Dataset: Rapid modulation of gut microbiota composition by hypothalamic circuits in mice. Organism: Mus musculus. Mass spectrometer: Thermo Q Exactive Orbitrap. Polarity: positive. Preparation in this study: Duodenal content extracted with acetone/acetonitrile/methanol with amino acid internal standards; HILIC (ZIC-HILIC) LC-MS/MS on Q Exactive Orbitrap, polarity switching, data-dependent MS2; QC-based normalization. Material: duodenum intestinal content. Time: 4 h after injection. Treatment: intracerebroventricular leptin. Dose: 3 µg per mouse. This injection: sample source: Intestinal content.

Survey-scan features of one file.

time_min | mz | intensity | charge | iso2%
1.69 | 305.1703 | 6.2e5 | - | -
1.69 | 404.2275 | 4.2e5 | - | -
1.69 | 202.1073 | 3.4e5 | - | -
1.69 | 243.1700 | 2.8e5 | - | -
1.69 | 400.2434 | 2.5e5 | - | -
1.69 | 230.1649 | 2.5e5 | - | -
1.69 | 193.1587 | 2.5e5 | - | -
1.69 | 373.2215 | 2.5e5 | - | -
1.69 | 445.2650 | 2.1e5 | - | -
1.69 | 198.1124 | 1.7e5 | - | -
1.69 | 223.1690 | 1.6e5 | - | -
1.69 | 299.1385 | 1.5e5 | - | -
1.69 | 387.2232 | 1.3e5 | - | -
1.69 | 229.1180 | 1.1e5 | - | -
1.69 | 232.1367 | 9.6e4 | - | -
1.69 | 109.0715 | 4.0e4 | - | -
1.74 | 363.2122 | 1.1e6 | - | -
1.74 | 542.3544 | 8.0e5 | - | -
1.74 | 256.1023 | 7.3e5 | - | -
1.74 | 417.2160 | 6.1e5 | - | -
1.74 | 320.1601 | 2.4e5 | - | -
1.74 | 448.2648 | 2.0e5 | - | -
1.74 | 227.1751 | 1.7e5 | - | -
1.74 | 369.3511 | 5.4e4 | - | -
1.80 | 376.1531 | 1.3e6 | - | -
1.80 | 533.3252 | 1.1e6 | - | -
1.80 | 484.3627 | 4.0e5 | - | -
1.80 | 432.2799 | 3.0e5 | - | -
1.80 | 173.0920 | 7.2e4 | - | -
1.80 | 235.1690 | 6.3e4 | - | -
1.85 | 154.0498 | 9.0e5 | - | -
1.85 | 244.1541 | 7.9e5 | - | -
1.85 | 178.0895 | 4.8e5 | - | -
1.85 | 390.2351 | 4.6e5 | - | -
1.85 | 245.1493 | 4.5e5 | - | -
1.85 | 227.1388 | 4.3e5 | - | -
1.85 | 184.0968 | 3.7e5 | - | -
1.85 | 127.0865 | 3.0e5 | - | -
1.85 | 326.2070 | 2.8e5 | - | -
1.85 | 272.1311 | 2.4e5 | - | -
1.85 | 477.2371 | 2.2e5 | - | -
1.85 | 546.3095 | 2.1e5 | - | -
1.85 | 416.2098 | 2.0e5 | - | -
1.85 | 356.2171 | 1.5e5 | - | -
1.85 | 446.2368 | 1.2e5 | - | -
1.85 | 102.0549 | 8.9e4 | - | -
1.85 | 167.0814 | 4.3e4 | - | -
1.91 | 208.0637 | 1.8e6 | - | -
1.91 | 376.2225 | 1.4e6 | - | -
1.91 | 411.2121 | 1.1e6 | - | -
1.91 | 316.1863 | 9.2e5 | 1 | -
1.91 | 176.0375 | 8.9e5 | - | -
1.91 | 154.0615 | 8.5e5 | - | -
1.91 | 247.1285 | 7.5e5 | - | -
1.91 | 379.1528 | 6.9e5 | - | -
1.91 | 114.0550 | 6.8e5 | - | -
1.91 | 295.0777 | 5.6e5 | - | -
1.91 | 234.1850 | 5.3e5 | - | -
1.91 | 83.0578 | 5.2e5 | - | -
1.91 | 358.1967 | 4.9e5 | - | -
1.91 | 277.1216 | 4.7e5 | - | -
1.91 | 190.0531 | 3.9e5 | - | -
1.91 | 290.1417 | 3.7e5 | - | -
1.91 | 360.2121 | 3.7e5 | - | -
1.91 | 224.0764 | 3.6e5 | - | -
1.91 | 415.2545 | 3.4e5 | - | -
1.91 | 185.0920 | 2.8e5 | - | -
1.91 | 453.3064 | 2.8e5 | - | -
1.91 | 348.1580 | 2.8e5 | - | -
1.91 | 390.1686 | 2.8e5 | - | -
1.91 | 444.2224 | 2.6e5 | - | -
1.91 | 473.2965 | 2.6e5 | - | -
1.91 | 364.1863 | 2.5e5 | - | -
1.91 | 457.3014 | 2.5e5 | - | -
1.91 | 431.2316 | 2.5e5 | - | -
1.91 | 401.2391 | 2.4e5 | - | -
1.91 | 501.2914 | 2.3e5 | - | -
1.91 | 230.1021 | 2.3e5 | - | -
1.91 | 83.0808 | 2.3e5 | - | -
1.91 | 470.2966 | 2.2e5 | - | -
1.91 | 433.2114 | 2.1e5 | - | -
1.91 | 389.1846 | 2.1e5 | - | -
1.91 | 164.0375 | 1.7e5 | - | -
1.91 | 242.1385 | 1.7e5 | - | -
1.91 | 204.0867 | 1.5e5 | - | -
1.91 | 419.1950 | 1.4e5 | - | -
1.91 | 405.1796 | 1.4e5 | - | -
1.91 | 233.1538 | 1.3e5 | - | -
1.91 | 246.1334 | 1.2e5 | - | -
1.91 | 284.1603 | 1.1e5 | - | -
1.91 | 457.2654 | 1.0e5 | - | -
1.91 | 372.2124 | 1.0e5 | - | -
1.91 | 115.0632 | 9.8e4 | - | -
1.91 | 245.1857 | 9.1e4 | - | -
1.91 | 459.2808 | 9.1e4 | - | -
1.91 | 473.2249 | 7.7e4 | - | -
1.91 | 224.1280 | 7.6e4 | - | -
1.91 | 131.0815 | 7.2e4 | - | -
1.91 | 356.0794 | 6.8e4 | - | -
1.91 | 135.1167 | 6.5e4 | - | -
1.96 | 286.1758 | 1.0e6 | - | -
1.96 | 176.0739 | 8.2e5 | - | -
1.96 | 340.2225 | 3.0e5 | - | -
1.96 | 413.2389 | 2.5e5 | - | -
1.96 | 328.1863 | 2.0e5 | - | -
1.96 | 177.1637 | 1.7e5 | - | -
1.96 | 141.1134 | 1.4e5 | - | -
1.96 | 476.3061 | 1.4e5 | - | -
1.96 | 195.1743 | 1.3e5 | - | -
1.96 | 96.0443 | 1.2e5 | - | -
1.96 | 142.1226 | 6.0e4 | - | -
1.96 | 173.1284 | 5.9e4 | - | -
1.96 | 502.4978 | 4.8e4 | - | -
2.02 | 429.2702 | 1.5e6 | 1 | -
2.02 | 344.2176 | 8.5e5 | 1 | -
2.02 | 417.2337 | 6.7e5 | - | -
2.02 | 188.0739 | 3.0e5 | - | -
2.02 | 669.4163 | 1.5e5 | - | -
2.02 | 842.6700 | 1.2e5 | - | -
2.02 | 81.0472 | 1.2e5 | - | -
2.02 | 166.1226 | 1.1e5 | - | -
2.02 | 555.3495 | 9.5e4 | - | -
2.02 | 471.2633 | 7.6e4 | - | -
2.02 | 504.2482 | 7.6e4 | - | -
2.02 | 502.2864 | 7.0e4 | - | -
2.07 | 425.2390 | 1.3e6 | 1 | -
2.07 | 190.1072 | 9.7e5 | - | -
2.07 | 844.6867 | 8.8e5 | 1 | 21
2.07 | 332.1634 | 4.9e5 | - | -
2.07 | 123.0854 | 4.4e5 | - | -
2.07 | 118.0498 | 4.4e5 | - | -
2.07 | 155.1178 | 3.8e5 | - | -
2.07 | 185.1284 | 3.7e5 | - | -
2.07 | 172.0967 | 3.5e5 | - | -
2.07 | 334.1425 | 3.4e5 | - | -
2.07 | 472.2219 | 3.1e5 | - | -
2.07 | 213.1232 | 2.8e5 | - | -
2.07 | 399.2233 | 2.8e5 | - | -
2.07 | 816.6553 | 1.6e5 | - | -
2.07 | 480.3313 | 1.5e5 | - | -
2.07 | 510.3280 | 1.4e5 | - | -
2.07 | 168.1018 | 1.4e5 | - | -
2.07 | 293.1490 | 1.1e5 | - | -
2.07 | 832.6854 | 8.1e4 | - | -
2.07 | 455.2860 | 7.2e4 | - | -
2.07 | 385.1854 | 6.7e4 | - | -
2.07 | 226.1648 | 3.6e4 | - | -
2.13 | 444.2448 | 1.6e6 | 1 | -
2.13 | 461.2714 | 5.2e5 | - | -
2.13 | 164.0738 | 3.7e5 | - | -
2.13 | 342.2018 | 2.6e5 | - | -
2.13 | 141.0038 | 2.1e5 | - | -
2.13 | 818.6704 | 1.6e5 | 1 | -
2.13 | 167.0736 | 8.0e4 | - | -
2.13 | 261.1266 | 6.3e4 | - | -
2.13 | 152.0818 | 6.2e4 | - | -
2.18 | 408.2926 | 1.5e6 | - | -
2.18 | 278.2111 | 8.7e5 | - | -
2.18 | 183.1128 | 8.2e5 | - | -
2.18 | 551.2853 | 5.4e5 | - | -
2.18 | 139.1117 | 2.9e5 | - | -
2.18 | 762.6081 | 2.8e5 | - | -
2.18 | 441.2702 | 2.0e5 | - | -
2.18 | 790.6391 | 1.8e5 | 1 | -
2.18 | 169.0970 | 1.3e5 | - | -
2.18 | 520.3328 | 8.8e4 | - | -
2.18 | 86.0235 | 4.6e4 | - | -
2.18 | 181.1334 | 3.7e4 | - | -
2.18 | 95.0563 | 3.3e4 | - | -
2.24 | 474.2377 | 1.3e6 | - | -
2.24 | 144.9821 | 1.2e6 | - | -
2.24 | 884.5426 | 7.1e5 | 1 | 24
2.24 | 597.3059 | 6.2e5 | 1 | -
2.24 | 526.3233 | 3.8e5 | - | -
2.24 | 447.2596 | 2.6e5 | - | -
2.24 | 298.1281 | 2.2e5 | - | -
2.24 | 389.1848 | 2.0e5 | - | -
2.24 | 480.2773 | 1.5e5 | - | -
2.24 | 288.1550 | 9.4e4 | - | -
2.24 | 432.2347 | 7.3e4 | - | -
2.24 | 159.1240 | 5.8e4 | - | -
2.24 | 109.0716 | 4.8e4 | - | -
2.24 | 534.3460 | 4.1e4 | - | -
2.24 | 116.1070 | 3.5e4 | - | -
2.24 | 138.0491 | 3.4e4 | - | -
2.29 | 100.0756 | 1.4e6 | - | -
2.29 | 141.1022 | 6.9e5 | - | -
2.29 | 332.1810 | 5.9e5 | 1 | -
2.29 | 250.0931 | 5.7e5 | - | -
2.29 | 329.1525 | 2.8e5 | - | -
2.29 | 443.2316 | 1.2e5 | - | -
2.29 | 344.1812 | 1.2e5 | - | -
2.29 | 226.1183 | 9.0e4 | - | -
2.29 | 349.2078 | 8.6e4 | - | -
2.29 | 455.2495 | 7.9e4 | - | -
2.29 | 110.0600 | 5.4e4 | - | -
2.29 | 314.1706 | 5.3e4 | - | -
2.29 | 112.0869 | 3.9e4 | - | -
2.35 | 217.1181 | 1.3e6 | 1 | -
2.35 | 435.1903 | 1.0e6 | - | -
2.35 | 496.3124 | 8.5e5 | 1 | -
2.35 | 340.2301 | 6.5e5 | - | -
2.35 | 330.2019 | 3.9e5 | - | -
2.35 | 838.5556 | 3.6e5 | 1 | -
2.35 | 261.1442 | 2.9e5 | - | -
2.35 | 415.2546 | 2.8e5 | - | -
2.35 | 282.1192 | 2.5e5 | - | -
2.35 | 468.2813 | 1.8e5 | - | -
2.35 | 189.1233 | 1.5e5 | - | -
2.35 | 277.0849 | 1.4e5 | - | -
2.35 | 126.0913 | 1.3e5 | - | -
2.35 | 374.1626 | 1.1e5 | - | -
2.35 | 366.1754 | 8.9e4 | - | -
2.35 | 556.3326 | 6.5e4 | - | -
2.35 | 324.2893 | 5.9e4 | - | -
2.35 | 433.2106 | 4.2e4 | - | -
2.35 | 111.0917 | 3.5e4 | - | -
2.40 | 258.1445 | 1.0e6 | 1 | -
2.40 | 427.2547 | 9.2e5 | 1 | -
2.40 | 357.2127 | 8.7e5 | 1 | -
2.40 | 836.5427 | 8.5e5 | 1 | -
2.40 | 335.1808 | 5.7e5 | - | -
2.40 | 445.2651 | 4.3e5 | - | -
2.40 | 264.1439 | 4.2e5 | - | -
2.40 | 358.1969 | 3.6e5 | - | -
2.40 | 484.2761 | 2.5e5 | - | -
2.40 | 515.2708 | 2.5e5 | - | -
2.40 | 234.0793 | 2.4e5 | - | -
2.40 | 392.1912 | 2.0e5 | - | -
2.40 | 650.3891 | 1.6e5 | - | -
2.40 | 448.2535 | 1.1e5 | - | -
2.40 | 176.0917 | 1.1e5 | - | -
2.40 | 394.1964 | 1.0e5 | - | -
2.40 | 514.3221 | 9.9e4 | - | -
2.40 | 429.2339 | 9.6e4 | - | -
2.40 | 350.1706 | 9.4e4 | - | -
2.40 | 583.2904 | 7.5e4 | - | -
2.46 | 359.1919 | 1.3e6 | 1 | -
2.46 | 399.2598 | 1.2e6 | 1 | -
2.46 | 376.2184 | 4.0e5 | - | -
2.46 | 405.1684 | 2.7e5 | - | -
2.46 | 486.2919 | 2.5e5 | - | -
2.46 | 544.3129 | 2.2e5 | - | -
2.46 | 450.2694 | 1.5e5 | - | -
2.46 | 812.5433 | 8.7e4 | - | -
2.46 | 383.2287 | 6.8e4 | - | -
2.46 | 71.0604 | 4.0e4 | - | -
2.51 | 130.1590 | 1.4e6 | - | -
2.51 | 123.0854 | 9.9e5 | 1 | -
2.51 | 161.0920 | 4.4e5 | - | -
2.51 | 362.1376 | 1.9e5 | - | -
2.51 | 223.1691 | 1.4e5 | - | -
2.51 | 246.0969 | 1.4e5 | - | -
2.51 | 304.1322 | 1.2e5 | - | -
2.51 | 287.1598 | 1.0e5 | - | -
2.51 | 250.1282 | 1.0e5 | - | -
2.51 | 285.0900 | 9.5e4 | - | -
2.51 | 377.3239 | 6.3e4 | - | -
2.51 | 95.0564 | 4.7e4 | - | -
2.51 | 251.1850 | 3.8e4 | - | -
2.57 | 256.1289 | 1.5e6 | - | -
2.57 | 74.0964 | 1.0e6 | - | -
2.57 | 529.2939 | 9.7e5 | 1 | -
2.57 | 272.1601 | 9.5e5 | 1 | -
2.57 | 147.0764 | 8.8e5 | - | -
2.57 | 484.3128 | 8.7e5 | 1 | -
2.57 | 286.1758 | 7.0e5 | - | -
2.57 | 253.0928 | 6.4e5 | - | -
2.57 | 72.0808 | 5.7e5 | - | -
2.57 | 129.0658 | 4.9e5 | - | -
2.57 | 185.0920 | 4.5e5 | - | -
2.57 | 83.0578 | 4.5e5 | - | -
2.57 | 540.3386 | 2.9e5 | 1 | -
2.57 | 232.1291 | 2.9e5 | - | -
2.57 | 524.3440 | 2.5e5 | - | -
2.57 | 83.0806 | 2.4e5 | - | -
2.57 | 431.2316 | 2.2e5 | - | -
2.57 | 434.2373 | 2.1e5 | - | -
2.57 | 346.1432 | 1.9e5 | - | -
2.57 | 327.1658 | 1.8e5 | - | -
2.57 | 482.3292 | 1.2e5 | - | -
2.57 | 626.3881 | 1.1e5 | - | -
2.57 | 143.0815 | 1.1e5 | - | -
2.57 | 235.0745 | 9.5e4 | - | -
2.57 | 100.1120 | 8.8e4 | - | -
2.57 | 235.1691 | 8.8e4 | - | -
2.57 | 385.2077 | 8.6e4 | - | -
2.57 | 337.2726 | 7.5e4 | - | -
2.57 | 217.1545 | 6.0e4 | - | -
2.57 | 387.2010 | 5.0e4 | - | -
2.57 | 131.1178 | 4.7e4 | - | -
2.57 | 209.1383 | 3.3e4 | - | -
2.62 | 202.1073 | 1.3e6 | 1 | -
2.62 | 371.2284 | 1.2e6 | 1 | -
2.62 | 176.0739 | 9.7e5 | 1 | -
2.62 | 146.0270 | 6.9e5 | - | -
2.62 | 105.0423 | 5.7e5 | - | -
2.62 | 64.0160 | 5.5e5 | - | -
2.62 | 512.3075 | 5.1e5 | - | -
2.62 | 229.1545 | 4.4e5 | 1 | -
2.62 | 276.1009 | 4.4e5 | - | -
2.62 | 769.4812 | 3.9e5 | - | -
2.62 | 420.2451 | 3.8e5 | - | -
2.62 | 788.5427 | 3.5e5 | 1 | -
2.62 | 79.9898 | 2.8e5 | - | -
2.62 | 375.1690 | 2.7e5 | - | -
2.62 | 215.1389 | 2.6e5 | - | -
2.62 | 226.1436 | 2.5e5 | - | -
2.62 | 62.0603 | 2.3e5 | - | -
2.62 | 284.1602 | 2.3e5 | - | -
2.62 | 262.1282 | 2.1e5 | - | -
2.62 | 790.5583 | 2.1e5 | 1 | -
2.62 | 93.0546 | 2.1e5 | - | -
2.62 | 344.1812 | 2.0e5 | - | -
2.62 | 118.0685 | 1.9e5 | - | -
2.62 | 303.1547 | 1.7e5 | - | -
2.62 | 378.2019 | 1.3e5 | - | -
2.62 | 318.1655 | 1.3e5 | - | -
2.62 | 387.2233 | 1.3e5 | - | -
2.62 | 431.2492 | 1.3e5 | - | -
2.62 | 770.5687 | 1.3e5 | - | -
2.62 | 443.2860 | 1.3e5 | - | -
2.62 | 348.1471 | 9.3e4 | - | -
2.62 | 231.1701 | 8.7e4 | - | -
2.62 | 742.5377 | 8.6e4 | - | -
2.62 | 472.2761 | 7.4e4 | - | -
2.62 | 130.0611 | 7.1e4 | - | -
2.62 | 160.0967 | 6.8e4 | - | -
2.62 | 443.2495 | 6.7e4 | - | -
2.62 | 417.1801 | 6.2e4 | - | -
2.62 | 140.0818 | 5.6e4 | - | -
2.62 | 210.1124 | 5.5e4 | - | -
2.62 | 114.0704 | 4.6e4 | - | -
2.62 | 178.1226 | 4.2e4 | - | -
2.68 | 189.0869 | 1.6e6 | 1 | -
2.68 | 510.3283 | 9.8e5 | 1 | -
2.68 | 395.1809 | 5.3e5 | - | -
2.68 | 205.0640 | 4.6e5 | - | -
2.68 | 411.2597 | 4.2e5 | - | -
2.68 | 300.1915 | 4.1e5 | 1 | -
2.68 | 276.1261 | 3.9e5 | - | -
2.68 | 442.2655 | 3.6e5 | - | -
2.68 | 513.2977 | 3.4e5 | 1 | -
2.68 | 327.1005 | 3.3e5 | - | -
2.68 | 114.0550 | 3.1e5 | - | -
2.68 | 173.0848 | 2.5e5 | - | -
2.68 | 263.0846 | 2.5e5 | - | -
2.68 | 453.1796 | 2.4e5 | - | -
2.68 | 83.0404 | 2.2e5 | - | -
2.68 | 139.0502 | 2.0e5 | - | -
2.68 | 401.2389 | 1.5e5 | - | -
2.68 | 142.0862 | 1.1e5 | - | -
2.68 | 628.4045 | 1.0e5 | - | -
2.68 | 474.2556 | 7.6e4 | - | -
2.68 | 744.5512 | 5.7e4 | - | -
2.68 | 176.1134 | 5.6e4 | - | -
2.68 | 548.3251 | 5.1e4 | - | -
2.68 | 87.0554 | 3.6e4 | - | -
2.73 | 466.3159 | 1.5e6 | 1 | -
2.73 | 498.2880 | 1.4e6 | 1 | -
2.73 | 152.0541 | 2.9e5 | - | -
2.73 | 367.1530 | 2.1e5 | - | -
2.73 | 746.5687 | 2.1e5 | 1 | -
2.73 | 346.1965 | 1.9e5 | - | -
2.73 | 438.2694 | 1.8e5 | - | -
2.73 | 282.0825 | 1.7e5 | - | -
2.73 | 430.2951 | 1.1e5 | - | -
2.73 | 96.0574 | 6.0e4 | - | -
2.79 | 130.0499 | 1.7e6 | 1 | -
2.79 | 331.2047 | 1.6e6 | 1 | -
2.79 | 184.0603 | 1.4e6 | 1 | -
2.79 | 433.2402 | 9.9e5 | 1 | -
2.79 | 294.2059 | 7.9e5 | - | -
2.79 | 316.1863 | 5.9e5 | 1 | -
2.79 | 83.0629 | 5.7e5 | - | -
2.79 | 145.0316 | 5.2e5 | - | -
2.79 | 408.2924 | 3.8e5 | - | -
2.79 | 659.3391 | 3.5e5 | 1 | -
2.79 | 447.2594 | 3.0e5 | - | -
2.79 | 718.5377 | 2.4e5 | - | -
2.79 | 498.3240 | 2.3e5 | - | -
2.79 | 245.0952 | 2.2e5 | - | -
2.79 | 627.3683 | 2.1e5 | 1 | -
2.79 | 171.0762 | 1.7e5 | - | -
2.79 | 308.2216 | 1.6e5 | - | -
2.79 | 388.2069 | 1.3e5 | - | -
2.79 | 273.1441 | 1.1e5 | - | -
2.79 | 403.1998 | 1.0e5 | - | -
2.79 | 577.2645 | 9.5e4 | - | -
2.79 | 462.2329 | 9.3e4 | - | -
2.79 | 166.0498 | 8.4e4 | - | -
2.79 | 380.1922 | 5.9e4 | - | -
2.84 | 228.0864 | 4.9e5 | - | -
2.84 | 162.0020 | 3.5e5 | - | -
2.84 | 201.1232 | 2.7e5 | - | -
2.84 | 428.2498 | 1.5e5 | - | -
2.84 | 518.2819 | 1.2e5 | - | -
2.84 | 199.1076 | 7.9e4 | - | -
2.84 | 157.0971 | 7.3e4 | - | -
2.84 | 229.1181 | 4.3e4 | - | -
